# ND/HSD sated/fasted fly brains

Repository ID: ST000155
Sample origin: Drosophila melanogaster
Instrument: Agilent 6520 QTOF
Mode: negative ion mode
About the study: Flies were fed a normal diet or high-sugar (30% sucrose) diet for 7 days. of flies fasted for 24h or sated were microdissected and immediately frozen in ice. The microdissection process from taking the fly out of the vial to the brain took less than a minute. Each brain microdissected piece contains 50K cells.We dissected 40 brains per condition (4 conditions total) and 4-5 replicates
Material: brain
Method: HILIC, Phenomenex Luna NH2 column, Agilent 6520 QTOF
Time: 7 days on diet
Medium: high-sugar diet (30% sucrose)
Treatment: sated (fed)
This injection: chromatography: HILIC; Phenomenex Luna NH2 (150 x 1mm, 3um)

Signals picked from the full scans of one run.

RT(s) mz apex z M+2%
901 1030.012 1.4e3 - -
901 1000.926 1.3e3 - -
901 234.920 9.2e2 - -
901 334.892 7.7e2 - -
905 292.894 1.3e3 - -
905 217.003 8.6e2 - -
905 352.862 8.1e2 - -
906 238.899 7.9e2 - -
907 158.948 7.9e2 - -
907 246.980 7.8e2 - -
913 292.897 1.3e3 - -
915 294.900 1.1e3 - -
916 174.955 1.6e3 - -
916 258.922 9.9e2 - -
917 255.233 1.3e3 - -
917 180.946 9.2e2 - -
918 283.263 9.5e2 - -
921 176.045 7.6e2 - -
922 310.883 1.4e3 - -
922 292.892 1.4e3 - -
922 294.896 1.1e3 - -
923 157.123 1.9e3 - -
923 254.959 1.9e3 - -
924 310.881 1.2e3 - -
924 336.897 8.9e2 - -
924 214.926 8.6e2 - -
924 270.879 8.0e2 - -
926 262.872 8.8e2 - -
927 124.963 8.4e2 - -
928 156.950 1.8e3 - -
928 140.937 1.2e3 - -
930 198.960 1.1e3 - -
935 259.976 1.4e3 - -
935 325.006 9.6e2 - -
936 194.005 1.8e3 - -
936 157.123 1.6e3 - -
936 217.007 1.0e3 - -
936 331.012 7.7e2 - -
937 287.050 2.5e3 - -
937 275.950 1.8e3 - -
